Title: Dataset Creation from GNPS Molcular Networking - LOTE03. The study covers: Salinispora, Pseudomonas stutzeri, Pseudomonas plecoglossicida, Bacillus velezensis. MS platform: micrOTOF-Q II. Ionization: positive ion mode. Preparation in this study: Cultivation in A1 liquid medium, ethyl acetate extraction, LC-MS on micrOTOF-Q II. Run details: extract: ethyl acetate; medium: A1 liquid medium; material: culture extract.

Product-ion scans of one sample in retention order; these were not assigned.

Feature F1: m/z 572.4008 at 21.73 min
strong (>30%): 103.035 556.360 572.405
medium (5-30%): 91.043 104.040 111.074 278.198 279.138 313.268 334.207 340.309 351.159 352.130 365.267 366.190 429.239 486.295 515.167 535.466 537.311 555.377 570.392

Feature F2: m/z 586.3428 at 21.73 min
strong (>30%): 313.273 532.308 533.298
medium (5-30%): 122.053 314.271 317.238 514.281 516.288 534.301
weak (<5%): 94.058 271.127 315.273 373.119 377.189 459.332 467.399 515.307 552.181 568.314 569.442 570.441 584.365

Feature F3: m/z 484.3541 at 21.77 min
strong (>30%): 98.050 103.043 130.074 287.208 341.191 411.321 422.273 448.246 467.309 482.167
medium (5-30%): 137.067 286.176 296.301 314.115 324.040 345.199 403.259 408.242 419.235 431.271 433.284 469.309

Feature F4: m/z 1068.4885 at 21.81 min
strong (>30%): 1068.484
medium (5-30%): 155.071 345.158 431.192 453.164 517.226 603.265 689.296
weak (<5%): 327.144 367.131 535.245 539.201 557.216 604.276 621.276 625.249 643.255 711.285 775.333 797.315 1051.455 1052.443

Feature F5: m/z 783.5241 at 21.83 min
strong (>30%): 401.237 783.525
medium (5-30%): 102.084 383.291 402.236 583.415
weak (<5%): 100.033 137.104 138.096 283.117 284.159 301.142 384.290 385.300 393.343 403.251 405.082 427.136 446.159 473.261 584.401 601.369

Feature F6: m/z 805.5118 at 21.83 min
strong (>30%): 805.503
medium (5-30%): 451.212 589.323 590.326 606.328
weak (<5%): 306.162 351.206 378.194 381.184 406.224 408.222 420.223 422.252 479.277 506.269 535.293 550.277 551.292 561.308 578.287 605.330 607.349

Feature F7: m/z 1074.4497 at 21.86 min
strong (>30%): 1074.443
medium (5-30%): 281.105 299.103 367.140 385.145 453.167 471.189 539.207 540.238 557.215 558.224 625.246 626.244 643.264 644.275 711.288 712.280 729.296 730.293 797.325 815.329 883.373

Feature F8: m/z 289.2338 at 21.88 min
strong (>30%): 289.232
medium (5-30%): 287.215
weak (<5%): 107.073 111.071 112.131 119.073 120.094 126.078 131.061 145.076 189.151 248.164 257.090 258.192 269.173 270.192 271.131 271.214 273.090 273.180 273.265 275.155

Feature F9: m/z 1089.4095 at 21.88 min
strong (>30%): 1089.407
medium (5-30%): 330.171 397.218 416.240 455.053 459.396 484.319 491.196 495.382 532.282 555.174 579.445 608.224 641.229 643.385 662.384 663.404 664.421 702.288 1003.377 1086.785 1087.785

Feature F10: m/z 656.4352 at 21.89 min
strong (>30%): 287.148 289.218 323.074 353.193 371.249 375.186 388.232 397.266 415.270 425.182 464.204 503.326 558.294 623.389 653.410 654.286 654.496
medium (5-30%): 133.082 291.218 334.166 443.160 608.430

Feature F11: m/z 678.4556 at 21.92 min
strong (>30%): 133.078 289.223 294.199 326.222 347.112 353.220 359.198 365.314 381.199 412.273 415.244 425.201 476.309 503.305 564.344 564.501 609.377 623.402 628.343 652.421 676.333 676.517

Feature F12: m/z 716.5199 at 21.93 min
strong (>30%): 575.509 576.502
medium (5-30%): 280.130 280.268 301.152 345.265 349.247 372.080 392.085 396.281 397.235 404.253 405.237 423.294 425.261 439.368 445.243 506.311 523.337 565.268 577.508 713.366

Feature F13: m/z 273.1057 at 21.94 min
strong (>30%): 105.035 113.033 140.046
medium (5-30%): 82.930 84.988 91.047 116.045 129.061 130.070 136.082 141.035 146.101 147.051 166.072 167.076 168.052 251.870 253.073 255.086 256.094 271.148 271.315

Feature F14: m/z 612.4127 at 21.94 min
strong (>30%): 107.084 109.093 133.077 289.246 320.173 323.321 339.282 355.254 371.219 383.326 397.259 415.238 420.170 441.283 477.317 478.196 497.286 503.319 594.282 608.387 610.375 610.506

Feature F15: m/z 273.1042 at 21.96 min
strong (>30%): 273.103
medium (5-30%): 140.046
weak (<5%): 95.078 100.013 101.027 105.027 109.109 110.954 113.027 114.026 123.112 134.098 141.048 155.082 160.092 167.060 185.069 195.049 213.063 255.085 256.230 271.339

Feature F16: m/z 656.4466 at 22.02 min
strong (>30%): 432.279 476.309 558.310
medium (5-30%): 133.087 273.218 285.106 310.196 337.184 339.290 353.208 396.239 415.249 459.289 503.319 520.317 547.328 559.336 564.355 608.375 619.403 652.419 654.274

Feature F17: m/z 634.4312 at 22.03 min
strong (>30%): 133.080 283.164 299.112 320.222 337.202 353.209 359.216 371.244 381.186 397.256 415.258 453.360 459.285 503.313 520.328 547.343 564.351 578.332 591.359 608.401 617.414 632.408

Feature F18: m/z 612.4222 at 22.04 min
strong (>30%): 105.059 107.079 133.084 299.202 301.151 322.210 327.189 353.219 415.247 416.264 437.222 459.280 476.324 477.311 503.286 520.328 547.346 564.350 591.345 608.381 609.372 610.347

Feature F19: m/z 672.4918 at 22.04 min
strong (>30%): 672.492
medium (5-30%): 109.093 272.984 285.236 299.112 303.095 307.188 308.149 329.093 359.229 361.097 365.247 381.238 384.346 403.286 407.170 407.296 481.307 495.345 655.473 669.348 670.412

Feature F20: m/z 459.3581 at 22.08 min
strong (>30%): 459.352
medium (5-30%): 457.328
weak (<5%): 92.047 105.068 261.103 277.197 289.106 299.182 301.130 322.172 323.111 323.247 327.224 328.214 329.217 382.073 383.239 386.278 423.282 439.324 443.330 444.384

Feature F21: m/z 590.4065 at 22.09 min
strong (>30%): 105.069 117.092 133.083 283.173 289.229 327.204 335.248 371.224 372.225 388.255 397.230 415.248 457.312 459.280 503.302 503.473 520.324 530.350 564.361 575.392 587.299 588.376

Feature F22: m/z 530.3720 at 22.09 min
strong (>30%): 94.058 96.035 112.087 130.064 289.193 292.184 294.217 324.226 328.079 342.230 355.260 357.147 360.254 372.438 383.092 469.176 479.242 482.271 511.376 514.451 515.393 528.372

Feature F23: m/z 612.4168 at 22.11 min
strong (>30%): 289.244 309.189 327.202 344.236 353.215 371.233 388.250 397.247 415.257 459.280 460.278 476.314 503.302 520.346 547.338 564.366 591.361 608.378 609.403
medium (5-30%): 274.211 313.190 521.303

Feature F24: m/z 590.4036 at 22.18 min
strong (>30%): 133.090 283.178 289.242 317.248 327.199 344.222 353.223 354.216 371.229 415.263 432.284 459.283 476.295 503.296 520.335 547.325 564.354
medium (5-30%): 397.255 433.301 441.271 458.320 460.284

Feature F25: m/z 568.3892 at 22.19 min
strong (>30%): 119.088 281.091 313.257 328.190 371.230 397.240 415.264 459.274 503.320 520.346 547.324 566.434
medium (5-30%): 289.220 301.234 314.280 355.252 373.265 395.218 432.272 460.285 534.345 549.411

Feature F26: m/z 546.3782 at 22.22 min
strong (>30%): 273.227 283.181 289.231 291.217 327.193 335.277 342.213 353.209 371.223 388.257 415.259 459.260 491.302 504.308 527.344 531.359
medium (5-30%): 133.086 284.182 355.271 476.311 511.292 543.296

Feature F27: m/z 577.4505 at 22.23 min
strong (>30%): 289.227 291.193
medium (5-30%): 287.203 290.232 292.203 311.216
weak (<5%): 307.175 308.188 309.225 313.262 315.057

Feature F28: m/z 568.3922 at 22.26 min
strong (>30%): 133.085 283.162 289.231 313.271 317.238 327.201 371.237 415.254 432.261 459.278 476.288 503.312 547.319
medium (5-30%): 265.165 273.233 300.192 309.193 335.234 353.219 355.260 460.294 564.378

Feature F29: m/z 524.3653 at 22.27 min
strong (>30%): 273.216 283.176 317.248 325.271 327.198 353.207 371.224 415.252 459.272 476.290 522.389 524.370
medium (5-30%): 109.096 120.093 309.188 326.281 334.254 344.230 373.254 425.341 453.305 503.297

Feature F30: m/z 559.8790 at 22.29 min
strong (>30%): 289.227 291.195
medium (5-30%): 105.063 273.192 285.241 290.234 292.178 313.272 327.190 346.184 350.288 371.135 371.257 411.275 415.248 433.230 443.260 446.231 495.286 541.349 556.375 557.387

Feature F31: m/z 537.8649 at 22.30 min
strong (>30%): 96.032 107.081 134.089 273.234 287.110 288.104 291.226 325.207 327.205 369.321 400.208 415.251 425.297 478.250 483.362 495.356 503.349 505.363 522.399 523.384
medium (5-30%): 366.173 370.296

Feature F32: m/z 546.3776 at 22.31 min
strong (>30%): 133.086 273.220 283.165 327.203 344.233 353.234 371.229 372.225 388.254 415.253 459.279 503.312 520.327
medium (5-30%): 265.146 300.203 309.200 328.191 389.257 397.276 416.255 432.276 517.305

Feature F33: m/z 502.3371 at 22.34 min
strong (>30%): 283.169 289.228 327.194 339.293 371.238 459.250
medium (5-30%): 103.039 106.079 285.214 328.213 333.203 361.265 415.259 416.251 426.131 432.291 441.308 457.283 468.293 485.326 487.331 500.339

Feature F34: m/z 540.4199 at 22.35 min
strong (>30%): 105.083 275.209 291.205 328.189 338.174 352.180 370.322 371.236 381.345 405.196 415.233 439.299 443.297 445.354 469.274 485.310 521.282 523.390 524.436 537.362 538.230 538.366

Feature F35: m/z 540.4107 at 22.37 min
strong (>30%): 291.211 309.230 367.288 381.333 523.370 538.400
medium (5-30%): 98.062 103.057 109.055 131.065 289.220 327.205 328.192 331.099 331.246 335.117 348.232 353.235 357.288 399.306 445.361 524.374

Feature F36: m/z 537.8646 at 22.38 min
strong (>30%): 289.215 357.274 358.277 415.216 523.387 535.421
medium (5-30%): 121.092 284.161 286.083 293.087 309.226 327.230 331.265 366.184 371.204 393.222 453.235 503.343 505.340 508.361 520.383 535.236

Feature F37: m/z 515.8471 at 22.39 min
strong (>30%): 109.090 269.188 277.116 283.176 289.215 290.242 354.090 360.283 370.109 371.214 397.291 429.229 437.338 444.287 445.232 469.234 471.361 496.388 498.180 499.398 513.189 513.383

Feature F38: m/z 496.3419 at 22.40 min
strong (>30%): 496.349
medium (5-30%): 104.106 105.073 124.990 286.098 289.234 303.232 305.091 312.177 313.274 331.144 357.271 358.285 359.285 376.317 398.317 441.299 443.353 444.371 459.287 478.357
weak (<5%): 335.145

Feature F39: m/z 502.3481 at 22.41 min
strong (>30%): 283.173 289.231 327.209 371.230 415.257 459.281
medium (5-30%): 103.044 273.232 284.175 291.254 300.198 323.208 349.191 353.206 372.232 379.261 416.236 431.334 432.272 460.303 466.347 483.307

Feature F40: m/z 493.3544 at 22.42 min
strong (>30%): 357.277 358.281
medium (5-30%): 101.052 107.079 109.088 121.100 270.149 277.114 321.264 333.154 339.276 359.288 361.177 414.324 439.300 441.293 457.285 458.333 459.214 475.358 478.318 490.378

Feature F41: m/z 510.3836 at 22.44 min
strong (>30%): 357.279
medium (5-30%): 101.059 358.281 510.389
weak (<5%): 102.058 107.086 119.077 339.299 359.286 475.334 508.319

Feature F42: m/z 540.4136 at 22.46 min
strong (>30%): 523.383 524.404 540.414
medium (5-30%): 97.055 105.029 115.070 119.088 133.093 157.121 254.154 285.100 291.216 299.122 305.201 309.229 310.236 313.272 327.210 389.271 465.319 525.408 538.291

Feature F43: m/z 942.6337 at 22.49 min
strong (>30%): 272.205 283.091 289.242 334.146 353.199 371.098 385.252 399.113 403.198 416.140 424.333 442.285 450.335 475.069 486.335 499.267 507.189 559.281 571.202 636.335 676.057 927.609

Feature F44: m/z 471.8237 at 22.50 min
strong (>30%): 105.101 259.243 289.209 290.230 308.213 308.315 309.108 313.219 315.108 320.255 322.118 323.156 326.129 335.245 347.256 349.121 382.239 419.276 453.287 456.358 457.203 469.162

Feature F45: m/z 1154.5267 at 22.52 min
strong (>30%): 155.071 1154.525
medium (5-30%): 327.143 345.157 431.185 539.206 797.317
weak (<5%): 156.077 259.118 363.155 367.130 453.160 517.223 603.269 625.251 643.256 689.295 711.277 729.268 815.324 883.366 1137.499

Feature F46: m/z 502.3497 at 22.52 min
strong (>30%): 273.210 283.176 289.230 327.199 371.226 415.253 459.287
medium (5-30%): 91.051 103.048 119.079 131.068 133.091 291.225 300.208 328.199 335.252 353.205 372.231 388.254 416.273 460.276 473.274

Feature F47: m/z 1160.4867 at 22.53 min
strong (>30%): 1160.481
medium (5-30%): 367.139 453.172 471.180 515.335 539.211 557.214 625.244 643.253 711.279 729.312 730.302 797.314 815.341 883.353 884.377 901.383 969.387 1155.532 1156.545 1157.537
weak (<5%): 540.208

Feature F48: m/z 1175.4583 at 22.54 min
strong (>30%): 311.209 599.432 600.436 1175.455
medium (5-30%): 312.213 352.239 487.303 601.442 887.645 888.652
weak (<5%): 353.242 488.312 515.335 641.238 659.256 889.660

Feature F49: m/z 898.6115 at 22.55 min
strong (>30%): 121.101 263.169 289.213 321.267 330.167 339.359 353.222 372.104 376.022 380.296 393.221 428.814 501.249 512.378 515.341 576.192 577.267 612.348 613.366 690.509 795.233 805.236

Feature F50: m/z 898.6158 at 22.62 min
strong (>30%): 118.086 133.087 283.159 370.234 379.125 381.331 422.287 452.402 453.072 512.367 515.308 542.180 545.230 553.644 557.400 577.462 588.378 612.336 627.442 663.431 854.498 883.611

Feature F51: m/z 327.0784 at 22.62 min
strong (>30%): 327.077
medium (5-30%): 291.226 309.241
weak (<5%): 84.927 93.063 97.089 107.091 109.095 117.081 153.103 193.167 197.987 202.831 271.213 274.150 283.128 283.205 293.226 299.251 310.254 311.245 325.206

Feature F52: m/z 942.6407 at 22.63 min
strong (>30%): 133.081 357.271 493.359 510.368 511.366
medium (5-30%): 281.110 358.266 381.313 382.307 409.275 445.224 445.329 453.381 475.344 512.356 515.333 555.399 583.340 631.408 649.241 926.677 927.627

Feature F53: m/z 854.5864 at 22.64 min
strong (>30%): 837.567 838.551 839.509
medium (5-30%): 101.055 134.086 333.133 371.090 397.243 423.307 427.218 452.360 453.347 457.317 457.527 468.202 468.329 503.327 567.375 567.531 644.446 837.388 841.616

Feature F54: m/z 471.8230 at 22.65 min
strong (>30%): 95.089 109.067 133.079 285.243 289.224 291.242 301.276 324.249 355.178 361.199 371.237 385.302 390.269 397.273 411.291 412.269 417.334 438.276 455.303 456.365 469.276 469.438

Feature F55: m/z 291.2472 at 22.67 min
strong (>30%): 291.243
medium (5-30%): 289.229
weak (<5%): 95.075 107.027

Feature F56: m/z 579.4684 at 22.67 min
strong (>30%): 289.229 291.244
medium (5-30%): 290.230 292.249

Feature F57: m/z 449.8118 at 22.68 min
strong (>30%): 381.314 399.325
medium (5-30%): 105.059 117.067 289.227 291.241 313.211 363.302 382.305 400.338
weak (<5%): 103.052 119.077 121.094 133.097 259.106 292.241 337.307 339.262 371.227 389.278 397.315 414.305

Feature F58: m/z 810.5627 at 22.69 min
strong (>30%): 291.238 794.528 810.556
medium (5-30%): 289.235 292.241 309.195 310.193 313.219 335.240 382.250 397.245 423.309 441.252 458.346 512.374 522.312 523.279 555.386 556.363 600.430 793.535 795.566

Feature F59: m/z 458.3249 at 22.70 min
strong (>30%): 105.066 119.080 133.084 273.216 283.170 285.224 291.223 300.199 309.189 327.188 335.266 371.229 456.363 458.322
medium (5-30%): 284.169 289.230 305.164 314.195 367.178 440.338 441.265 442.313

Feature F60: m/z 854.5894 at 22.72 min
strong (>30%): 838.554 854.602
medium (5-30%): 291.265 292.248 293.196 309.181 353.148 379.221 385.245 397.244 410.287 424.294 468.346 486.316 511.162 530.334 555.385 605.487 644.442 688.457 837.576 839.569
